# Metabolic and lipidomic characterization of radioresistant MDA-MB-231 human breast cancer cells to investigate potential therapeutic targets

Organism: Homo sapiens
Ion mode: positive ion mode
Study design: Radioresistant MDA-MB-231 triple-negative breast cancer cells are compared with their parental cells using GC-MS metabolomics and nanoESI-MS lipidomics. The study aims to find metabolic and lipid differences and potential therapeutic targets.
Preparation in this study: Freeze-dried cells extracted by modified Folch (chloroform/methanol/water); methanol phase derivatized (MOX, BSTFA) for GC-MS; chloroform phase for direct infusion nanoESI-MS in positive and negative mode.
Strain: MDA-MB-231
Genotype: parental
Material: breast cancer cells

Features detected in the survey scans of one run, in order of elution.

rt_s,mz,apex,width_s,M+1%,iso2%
26,826.1,1.6e4,6,-,-
26,792.1,1.6e4,5,-,-
26,776.8,1.6e4,2,79,-
27,576.1,2.2e4,6,-,-
27,1014.0,2.0e4,1,-,-
27,641.1,1.8e4,6,-,-
27,508.6,2.6e4,6,-,-
27,808.6,2.3e4,9,-,-
27,747.5,2.0e4,5,-,-
27,615.2,1.9e4,2,-,-
27,896.6,1.8e4,6,-,-
27,640.1,1.7e4,2,-,-
27,1070.1,1.7e4,8,-,-
27,1027.8,1.7e4,1,-,-
27,671.1,1.6e4,3,-,-
27,625.2,2.2e4,10,-,-
27,592.2,1.9e4,2,-,-
27,590.5,1.9e4,2,-,-
27,806.5,1.8e4,9,-,-
27,688.0,1.8e4,1,52,-
27,1041.8,1.6e4,4,-,-
27,1008.7,1.9e4,8,-,-
27,750.3,1.9e4,6,-,-
27,748.4,1.9e4,12,-,-
27,758.2,3.1e4,4,-,-
27,684.0,2.0e4,6,-,-
27,811.0,1.8e4,2,-,-
27,1055.8,1.6e4,3,99,-
27,746.5,3.4e4,4,-,-
27,896.1,2.4e4,3,-,-
27,718.5,2.3e4,8,-,-
27,609.2,2.2e4,1,-,-
27,733.1,2.1e4,2,-,-
27,772.6,2.0e4,3,-,-
27,798.6,1.9e4,6,-,-
27,834.7,1.8e4,7,-,-
27,1168.4,1.9e4,6,108,-
27,756.5,1.8e4,2,72,-
27,775.9,1.7e4,3,-,-
27,597.0,1.6e4,11,-,-
27,816.8,2.4e4,6,-,-
27,564.1,2.3e4,7,-,-
27,833.2,2.1e4,3,-,-
27,839.2,1.6e4,1,-,-
28,592.3,2.1e4,2,-,-
28,811.4,1.9e4,6,63,-
28,591.7,1.8e4,3,-,-
28,766.4,1.7e4,2,-,-
28,791.5,1.7e4,1,-,-
28,763.4,1.7e4,2,-,-
28,805.8,1.6e4,3,-,-
28,1080.8,1.6e4,1,-,-
28,585.3,2.1e4,3,-,-
28,640.9,1.7e4,6,-,-
28,808.9,1.6e4,2,-,-
28,632.1,1.6e4,1,-,-
28,805.1,2.5e4,8,-,-
28,613.0,1.9e4,6,-,-
28,731.4,1.7e4,2,-,-
28,830.6,1.6e4,5,-,-
28,614.7,2.3e4,2,-,-
28,632.8,2.0e4,9,-,-
28,616.7,1.9e4,6,-,-
28,600.8,1.7e4,5,-,-
28,630.8,1.7e4,9,65,-
28,616.1,1.6e4,1,-,-
28,626.0,1.6e4,10,-,-
28,608.6,3.2e4,10,-,-
28,585.1,2.5e4,11,-,-
28,776.7,2.3e4,3,66,-
28,624.6,1.8e4,2,-,-
28,791.2,1.6e4,8,-,-
28,895.8,2.6e4,5,-,-
28,592.4,2.2e4,3,-,-
28,816.4,2.1e4,6,-,-
28,796.6,2.0e4,1,-,-
28,567.1,1.9e4,1,-,-
28,824.5,1.7e4,5,-,-
29,1015.0,1.7e4,3,-,-
29,532.3,2.0e4,5,-,-
29,607.1,1.7e4,1,-,-
29,747.0,1.7e4,2,-,-
29,782.5,3.2e4,7,-,-
29,762.4,3.0e4,8,50,-
29,774.9,2.5e4,9,-,-
29,816.1,2.2e4,5,-,-
29,615.3,1.7e4,2,-,-
29,794.3,1.7e4,2,-,-
29,734.0,1.7e4,1,-,-
29,744.3,1.7e4,2,-,-
29,775.5,1.7e4,3,-,-
29,825.2,1.7e4,4,-,-
29,648.6,1.6e4,2,-,-
29,563.5,2.7e4,1,-,-
29,808.2,2.0e4,6,-,-
29,1072.0,1.8e4,4,-,-
29,730.4,1.7e4,5,-,-
29,742.4,1.6e4,3,-,-
29,1057.5,1.6e4,1,-,-
29,595.6,1.9e4,2,-,-
29,824.2,1.8e4,3,-,-
29,686.0,1.7e4,10,-,-
29,734.6,3.1e4,6,53,-
29,768.6,2.4e4,3,-,-
29,598.6,2.2e4,5,-,-
29,1072.3,2.2e4,5,-,-
29,985.0,1.7e4,4,98,-
29,591.2,1.7e4,2,-,-
29,611.0,3.5e4,9,-,-
29,835.2,1.8e4,15,-,-
29,630.8,1.7e4,2,-,-
29,780.5,1.6e4,5,-,-
29,789.4,3.1e4,1,-,-
29,623.0,2.1e4,11,-,-
29,704.5,2.1e4,5,-,-
29,809.6,1.9e4,8,-,-
29,812.5,1.8e4,7,-,-
29,748.8,1.7e4,2,-,-
29,754.6,1.6e4,5,-,-
30,1009.6,3.0e4,4,-,-
30,770.5,2.0e4,2,-,-
30,1015.3,2.0e4,2,-,-
30,627.2,2.0e4,8,52,-
30,986.4,1.9e4,5,-,-
30,1127.7,1.8e4,2,-,-
30,832.0,1.8e4,3,-,-
30,523.0,1.7e4,5,-,-
30,843.2,1.6e4,2,-,-
30,595.3,3.5e4,1,-,-
30,768.4,2.4e4,2,-,-
30,810.6,2.2e4,5,-,-
30,611.7,2.1e4,4,-,-
30,684.1,2.1e4,6,-,-
30,773.8,1.7e4,5,-,-
30,778.4,1.7e4,7,-,-
30,641.2,1.6e4,7,-,-
30,983.2,1.6e4,1,-,-
30,784.3,2.9e4,5,-,-
30,564.3,2.4e4,5,-,-
30,826.2,1.7e4,3,-,-
30,814.6,2.3e4,2,-,-
30,577.1,2.1e4,5,-,-
30,562.6,1.8e4,2,-,-
30,615.3,1.8e4,4,-,-
30,625.6,1.8e4,3,-,-
30,763.0,1.7e4,3,-,-
30,640.6,1.6e4,10,-,-
30,607.6,1.6e4,7,-,-
30,746.5,3.3e4,5,-,-
30,608.9,3.1e4,9,-,-
30,596.4,1.7e4,4,-,-
30,563.8,1.6e4,2,-,-
30,783.6,2.6e4,8,-,-
30,576.2,2.1e4,4,-,-
30,596.1,2.1e4,9,-,-
30,834.2,1.9e4,6,-,-
30,593.6,1.7e4,1,-,-
30,600.7,1.7e4,5,59,-
30,759.1,3.3e4,4,-,-
30,785.6,3.1e4,6,-,-
30,610.1,2.7e4,2,-,-
30,821.7,1.8e4,5,-,-
30,825.9,1.7e4,2,-,-
30,590.7,1.7e4,2,-,-
30,733.5,3.3e4,5,-,-
30,985.3,2.1e4,4,92,-
30,504.6,1.9e4,14,-,-
30,720.0,1.9e4,1,-,-
30,806.7,1.7e4,6,-,-
30,579.8,1.7e4,11,-,-
30,1033.2,1.6e4,3,73,-
31,721.4,2.1e4,4,-,-
31,792.3,1.9e4,3,-,-
31,1081.6,1.8e4,2,-,-
31,793.4,1.7e4,4,-,-
31,677.3,1.7e4,4,-,-
31,617.0,1.6e4,10,-,-
31,782.7,2.7e4,2,-,-
31,685.3,1.9e4,6,-,-
31,1034.7,1.7e4,6,-,-
31,626.2,1.7e4,4,-,-
31,1069.7,1.6e4,3,-,-
31,643.1,1.6e4,4,-,-
31,823.0,2.6e4,4,-,-
31,624.7,2.5e4,5,-,-
31,608.2,2.4e4,5,-,-
31,815.1,2.1e4,6,-,-
31,768.8,2.0e4,2,-,-
31,808.9,1.9e4,3,-,-
31,798.2,1.7e4,5,-,-
31,896.8,1.7e4,10,-,-
31,686.2,1.7e4,7,-,-
31,616.4,1.6e4,3,-,-
31,783.9,2.3e4,10,-,-
31,706.6,2.2e4,9,-,-
31,985.5,2.2e4,5,-,-
31,1039.2,1.8e4,6,-,-
31,835.7,1.6e4,8,-,-
31,576.9,1.6e4,1,-,-
31,798.7,2.4e4,4,-,-
